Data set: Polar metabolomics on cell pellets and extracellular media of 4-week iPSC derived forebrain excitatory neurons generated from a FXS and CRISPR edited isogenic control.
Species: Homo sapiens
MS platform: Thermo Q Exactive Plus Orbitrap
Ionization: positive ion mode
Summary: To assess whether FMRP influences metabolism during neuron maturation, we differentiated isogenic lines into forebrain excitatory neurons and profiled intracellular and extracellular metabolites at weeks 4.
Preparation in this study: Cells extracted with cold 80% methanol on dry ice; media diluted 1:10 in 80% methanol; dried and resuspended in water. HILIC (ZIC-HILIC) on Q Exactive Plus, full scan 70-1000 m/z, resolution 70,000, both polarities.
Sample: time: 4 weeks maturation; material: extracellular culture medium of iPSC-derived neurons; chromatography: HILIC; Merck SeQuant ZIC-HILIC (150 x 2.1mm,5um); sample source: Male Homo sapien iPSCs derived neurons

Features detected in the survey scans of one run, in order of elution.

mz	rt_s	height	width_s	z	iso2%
165.077	504	5.8e4	127	-	-
160.181	504	5.6e4	6	-	-
135.092	504	5.1e4	26	-	-
186.944	504	5.1e4	6	-	-
186.961	504	4.9e4	9	-	-
255.018	504	4.5e4	13	-	-
164.029	505	1.1e5	16	-	-
122.007	505	9.6e4	10	-	-
267.098	505	7.9e4	10	-	-
219.098	505	6.0e4	10	-	-
120.973	505	5.7e4	6	-	-
280.162	505	4.3e4	9	-	-
347.156	506	3.5e5	10	-	-
369.138	506	1.1e5	9	-	-
216.015	506	8.9e4	14	-	-
87.045	506	7.4e4	42	-	-
115.070	506	5.6e4	79	-	-
181.108	506	5.2e4	12	-	-
143.118	506	4.9e4	171	-	-
327.065	508	1.3e5	16	-	-
189.994	508	1.0e5	6	-	-
170.129	508	7.7e4	69	-	-
147.169	508	7.0e4	26	-	-
305.071	508	5.7e4	23	-	-
165.114	508	5.4e4	35	-	-
216.124	508	4.5e4	17	-	-
299.020	509	6.5e4	17	-	-
81.070	509	4.7e4	17	-	-
168.066	509	3.8e4	7	-	-
111.069	511	1.8e5	19	-	-
165.988	511	1.7e5	16	-	-
361.101	511	1.3e5	12	-	-
293.012	511	1.0e5	13	-	-
492.130	511	8.4e4	16	-	-
129.055	511	6.7e4	174	-	-
122.060	511	5.0e4	22	-	-
398.232	511	4.9e4	51	-	-
232.170	511	4.6e4	10	-	-
168.102	511	4.5e4	48	-	-
239.106	512	3.6e5	6	-	-
260.072	512	1.6e5	14	-	-
110.068	512	1.4e5	13	-	-
274.088	512	1.1e5	13	-	-
364.121	512	1.1e5	42	-	-
84.064	512	1.0e5	53	-	-
271.143	512	1.0e5	26	-	-
339.021	512	8.5e4	14	-	-
94.046	512	7.4e4	59	-	-
158.077	512	6.2e4	14	-	-
198.128	512	5.0e4	19	-	-
111.044	512	5.0e4	55	-	-
255.044	514	4.0e5	14	1	19
233.062	514	3.4e5	12	-	-
382.068	514	2.6e5	10	-	-
271.022	514	2.1e5	10	-	-
290.066	514	1.6e5	10	-	-
404.063	514	1.5e5	14	-	-
600.284	514	1.4e5	30	-	-
214.067	514	1.2e5	12	-	-
317.039	514	1.1e5	13	-	-
110.075	514	1.1e5	9	-	-
135.067	514	1.1e5	16	-	-
244.078	514	9.6e4	12	-	-
398.045	514	9.0e4	10	-	-
296.070	514	8.8e4	12	-	-
249.039	514	8.0e4	9	-	-
203.051	514	8.0e4	9	-	-
235.059	514	6.2e4	6	-	-
167.118	514	6.1e4	39	-	-
142.061	514	6.0e4	27	-	-
173.092	514	5.7e4	25	-	-
153.077	515	3.8e5	12	-	-
140.043	515	2.9e5	10	-	-
148.061	515	2.5e5	10	-	-
367.165	515	2.2e5	13	-	-
101.035	515	2.1e5	10	-	-
111.069	515	2.0e5	6	-	-
76.040	515	1.6e5	14	-	-
445.165	515	1.5e5	13	-	-
455.185	515	1.2e5	12	-	-
184.027	515	1.1e5	9	-	-
115.088	515	8.5e4	13	-	-
300.645	515	8.3e4	17	-	-
360.086	515	7.4e4	9	-	-
260.055	515	7.3e4	10	-	-
169.046	515	7.1e4	19	-	-
128.144	515	5.2e4	156	-	-
130.098	515	4.6e4	38	-	-
184.133	515	4.5e4	97	-	-
223.169	515	3.8e4	10	-	-
156.072	517	3.4e5	23	-	-
119.058	517	1.5e5	10	-	-
238.045	517	1.2e5	10	-	-
509.093	517	1.1e5	9	-	-
171.088	517	9.3e4	17	-	-
339.170	517	7.4e4	7	-	-
137.065	517	7.2e4	55	-	-
172.112	517	6.2e4	30	-	-
226.050	517	5.8e4	20	-	-
110.097	517	5.0e4	23	-	-
197.041	517	4.5e4	7	-	-
266.080	517	4.4e4	12	-	-
241.180	517	3.8e4	33	-	-
220.019	518	2.9e5	10	-	-
216.063	518	1.6e5	9	-	-
180.062	518	9.7e4	23	-	-
347.044	518	5.9e4	6	-	-
333.080	519	1.2e5	9	-	-
355.062	519	8.0e4	10	-	-
262.051	521	1.8e5	13	-	-
249.054	521	1.3e5	10	-	-
284.033	521	1.2e5	13	-	-
367.121	521	8.9e4	13	-	-
311.085	521	4.5e4	6	-	-
113.060	521	4.5e4	17	-	-
162.076	522	1.9e5	12	-	-
198.085	522	1.7e5	12	-	-
189.994	522	1.1e5	14	-	-
168.012	522	8.1e4	10	-	-
222.029	522	7.3e4	9	-	-
225.016	522	6.9e4	25	-	-
159.996	522	4.7e4	13	-	-
159.076	524	2.0e5	13	-	-
176.103	524	1.6e5	12	-	-
146.060	524	4.0e4	14	-	-
228.037	525	1.3e5	12	-	-
357.008	525	5.3e4	7	-	-
355.011	527	1.0e5	9	-	-
216.015	527	7.7e4	33	-	-
75.058	527	6.5e4	38	-	-
219.073	527	6.5e4	30	-	-
182.022	527	6.0e4	6	-	-
105.070	527	5.4e4	71	-	-
201.160	527	4.9e4	35	-	-
221.075	527	4.1e4	30	-	-
150.091	527	4.1e4	39	-	-
365.207	527	3.4e4	19	-	-
113.071	528	3.3e5	20	-	-
127.123	528	6.3e4	194	-	-
212.033	528	4.5e4	23	-	-
232.170	528	4.4e4	10	-	-
208.170	528	4.0e4	30	-	-
280.169	530	7.7e4	29	-	-
355.073	530	4.4e4	16	-	-
168.069	530	4.0e4	7	-	-
436.342	530	3.9e4	19	-	-
173.165	530	3.5e4	14	-	-
206.191	530	3.1e4	10	-	-
218.039	531	7.9e4	26	-	-
258.031	531	4.9e4	20	-	-
400.244	531	4.6e4	9	-	-
150.078	531	4.4e4	12	-	-
144.081	531	4.0e4	23	-	-
140.959	531	3.6e4	22	-	-
120.973	532	1.4e5	25	-	-
240.033	532	7.8e4	26	-	-
103.055	532	4.3e4	29	-	-
150.027	532	3.7e4	13	-	-
192.175	532	3.3e4	14	-	-
106.053	534	7.5e4	85	-	-
226.937	534	7.3e4	20	-	-
197.009	534	6.1e4	23	-	-
236.165	534	4.9e4	22	-	-
157.989	534	4.7e4	27	-	-
222.023	534	4.4e4	20	-	-
253.984	534	3.5e4	17	-	-
144.928	535	3.1e5	27	-	-
202.922	535	8.9e4	25	-	-
188.129	535	5.4e4	23	-	-
313.176	535	4.3e4	25	-	-
161.999	535	4.2e4	16	-	-
195.975	535	3.7e4	20	-	-
191.180	535	3.4e4	12	-	-
182.118	535	3.3e4	13	-	-
296.098	537	1.8e5	10	-	-
278.087	537	8.3e4	10	-	-
251.989	537	7.8e4	27	-	-
78.956	537	5.4e4	25	-	-
340.061	537	4.2e4	9	-	-
143.040	537	4.0e4	19	-	-
199.015	537	3.9e4	19	-	-
137.984	538	1.1e5	27	-	-
320.083	538	8.1e4	9	-	-
318.080	538	5.0e4	6	-	-
162.929	538	3.4e4	20	-	-
298.101	540	2.2e5	10	-	-
163.033	540	5.2e4	30	-	-
164.930	540	5.0e4	19	-	-
181.031	540	4.8e4	25	-	-
166.123	540	4.2e4	19	-	-
126.078	540	3.7e4	16	-	-
160.116	540	3.3e4	12	-	-
88.096	540	2.9e4	16	-	-
212.043	541	9.4e4	10	-	-
428.036	541	4.6e4	10	-	-
274.910	541	4.3e4	13	-	-
250.892	541	3.6e4	12	-	-
186.944	543	1.7e5	23	-	-
180.045	543	1.2e5	48	-	-
234.918	543	8.9e4	22	-	-
108.045	543	3.7e4	22	-	-
180.138	543	3.5e4	14	-	-
189.114	543	3.5e4	13	-	-
105.074	543	3.5e4	12	-	-
400.244	543	3.1e4	9	-	-
200.201	543	3.1e4	12	-	-
298.053	544	2.8e5	16	-	-
342.016	544	6.2e4	16	-	-
136.950	544	6.1e4	23	-	-
186.961	544	5.6e4	43	-	-
197.129	544	5.2e4	74	-	-
266.080	544	5.0e4	14	-	-
154.990	544	4.2e4	36	-	-
237.164	544	3.3e4	16	-	-
254.175	544	3.0e4	13	-	-
122.007	545	1.9e5	27	-	-
165.068	545	1.1e5	42	-	-
168.946	545	6.6e4	25	-	-
203.956	545	4.7e4	20	-	-
275.091	545	3.5e4	7	-	-
157.170	545	2.7e4	7	-	-
320.035	547	1.4e5	16	-	-
257.978	547	5.8e4	9	-	-
235.996	548	1.2e5	13	-	-
104.037	548	4.4e4	32	-	-
146.027	550	5.9e4	20	-	-
282.965	550	4.2e4	9	-	-
135.092	550	3.3e4	10	-	-
133.086	550	2.9e4	13	-	-
192.033	551	1.4e5	7	-	-
260.983	551	7.2e4	7	-	-
178.098	551	6.9e4	65	-	-
200.975	551	5.6e4	9	-	-
345.090	551	5.5e4	6	-	-
113.091	551	3.7e4	13	-	-
160.181	551	3.6e4	13	-	-
323.109	553	1.7e5	13	-	-
280.040	554	3.1e5	29	-	-
220.007	554	8.4e4	12	-	-
235.092	554	7.2e4	10	-	-
255.991	554	4.1e4	23	-	-
112.040	554	3.9e4	22	-	-
122.060	554	3.7e4	33	-	-
239.001	556	6.1e4	33	-	-
299.072	556	5.5e4	23	-	-
457.043	556	4.3e4	20	-	-
249.045	557	1.9e5	10	-	-
284.995	557	9.6e4	13	-	-
474.071	557	7.0e4	16	-	-
156.090	557	6.5e4	13	-	-
110.068	557	5.6e4	12	-	-
195.088	557	4.1e4	16	-	-
192.102	557	4.1e4	33	-	-
290.269	557	3.3e4	13	-	-
263.013	558	2.1e5	12	-	-
156.070	558	1.8e5	13	-	-
381.079	558	1.7e5	32	-	-
315.050	558	6.6e4	23	-	-
271.027	558	6.4e4	10	-	-
176.093	558	6.2e4	46	-	-
214.002	558	5.4e4	19	-	-
672.066	558	4.9e4	20	-	-
377.185	558	4.9e4	26	-	-
162.113	558	4.3e4	19	-	-
142.061	558	4.2e4	16	-	-
127.062	558	3.6e4	32	-	-
209.154	558	3.4e4	12	-	-
198.128	558	3.4e4	39	-	-
113.060	558	3.4e4	14	-	-
171.088	560	6.0e4	35	-	-
181.109	560	5.7e4	69	-	-
167.154	560	5.1e4	25	-	-
130.098	560	4.4e4	10	-	-
217.019	560	4.3e4	13	-	-
429.279	560	3.8e4	14	-	-
196.108	560	3.5e4	16	-	-
128.090	560	3.2e4	13	-	-
398.232	560	3.2e4	13	-	-
137.082	561	2.4e5	58	-	-
149.082	561	1.7e5	226	-	-
274.023	561	8.5e4	26	-	-
179.030	561	8.3e4	26	-	-
99.067	561	7.3e4	191	-	-
191.093	561	6.5e4	87	-	-
155.093	561	4.0e4	49	-	-
252.048	561	4.0e4	19	-	-
365.207	561	3.6e4	9	-	-
190.108	563	1.4e5	25	-	-
456.042	563	1.3e5	23	-	-
185.990	563	1.0e5	19	-	-
108.056	563	8.3e4	152	-	-
165.102	563	6.5e4	239	-	-
241.986	563	5.7e4	12	-	-
216.124	563	3.9e4	51	-	-
254.988	564	3.9e5	29	-	-
142.027	564	2.1e5	16	-	-
164.008	564	1.1e5	16	-	-
258.046	564	6.6e4	29	-	-
178.108	564	5.5e4	53	-	-
402.015	564	5.5e4	13	-	-
75.094	564	4.1e4	25	-	-
420.965	564	4.0e4	13	-	-
184.046	564	3.8e4	13	-	-
176.082	564	2.9e4	9	-	-
411.062	566	4.7e5	22	1	10
427.040	566	2.3e5	19	-	-
649.069	566	2.3e5	23	1	17
449.021	566	2.2e5	20	-	-
221.003	566	9.4e4	24	-	-
450.102	566	9.1e4	30	-	-
351.041	566	9.0e4	20	-	-
865.092	566	6.3e4	20	-	-
428.021	566	5.1e4	23	-	-
200.165	566	4.3e4	16	-	-
256.986	566	3.7e4	17	-	-
260.072	567	1.7e5	29	-	-
156.084	567	1.6e5	30	-	-
165.051	567	1.2e5	29	-	-
85.040	567	5.6e4	85	-	-
223.169	567	4.5e4	42	-	-
136.112	567	4.1e4	46	-	-
182.118	567	4.0e4	7	-	-
161.092	567	3.5e4	10	-	-
146.060	567	3.3e4	20	-	-
168.102	569	5.8e4	132	-	-
687.036	569	5.2e4	22	-	-
207.124	569	4.5e4	13	-	-
164.107	569	4.4e4	75	-	-
887.085	569	4.2e4	19	-	-
167.107	569	3.8e4	13	-	-
198.025	570	1.5e5	29	-	-
471.013	570	1.5e5	26	-	-
156.071	570	1.4e5	23	-	-
156.072	570	1.2e5	10	-	-
671.064	571	1.8e5	23	-	-
665.045	571	1.2e5	22	-	-
627.086	571	5.8e4	16	-	-
241.180	571	4.2e4	30	-	-
217.020	571	3.1e4	9	-	-
240.017	573	1.9e5	27	1	-
110.097	573	4.6e4	62	-	-
183.113	573	4.3e4	26	-	-
223.075	574	8.2e4	13	-	-
220.007	574	5.3e4	10	-	-
553.003	574	4.3e4	7	-	-
298.059	576	5.8e4	13	-	-
133.076	576	5.3e4	149	-	-
122.060	576	5.0e4	13	-	-
123.081	576	4.7e4	22	-	-
397.082	576	3.7e4	7	-	-
105.104	577	8.5e4	6	-	-
104.102	577	5.8e4	14	-	-
71.069	577	5.2e4	61	-	-
188.093	577	5.1e4	48	-	-
263.146	577	4.4e4	23	-	-
142.061	577	4.2e4	12	-	-
135.117	577	3.3e4	10	-	-
358.973	579	1.1e5	12	-	-
156.085	579	8.7e4	20	-	-
260.983	579	7.1e4	13	-	-
150.091	579	5.3e4	14	-	-
157.989	579	5.1e4	20	-	-
166.123	579	4.5e4	20	-	-
189.114	579	4.5e4	27	-	-
150.027	579	4.4e4	52	-	-
398.233	579	3.8e4	16	-	-
145.934	579	3.6e4	20	-	-
105.104	580	1.3e5	6	-	-
162.113	580	5.4e4	106	-	-
228.171	580	4.1e4	14	-	-
215.103	580	4.1e4	20	-	-
179.118	580	3.7e4	10	-	-
175.090	580	3.6e4	14	-	-
194.033	580	3.2e4	7	-	-
205.109	582	6.0e4	61	-	-
147.169	582	5.4e4	67	-	-
159.100	582	5.1e4	97	-	-
297.242	582	5.0e4	71	-	-
78.956	582	4.4e4	14	-	-
232.170	582	3.1e4	17	-	-
400.244	583	5.8e4	45	-	-
280.162	583	5.7e4	114	-	-
196.108	583	3.7e4	14	-	-
129.139	584	1.3e5	62	-	-
94.046	584	6.5e4	14	-	-
113.060	584	4.6e4	17	-	-
107.071	584	4.3e4	14	-	-
313.176	584	3.9e4	10	-	-
195.113	584	3.8e4	17	-	-
168.066	584	3.2e4	7	-	-
104.112	586	2.1e5	12	-	-
283.122	586	1.1e5	51	-	-
121.076	586	6.9e4	212	-	-
142.098	586	5.8e4	220	-	-
324.217	586	5.6e4	51	-	-
244.033	586	5.5e4	52	-	-
165.114	586	5.3e4	65	-	-
184.108	586	4.9e4	10	-	-
155.093	586	4.7e4	43	-	-
220.925	587	2.6e5	58	-	-
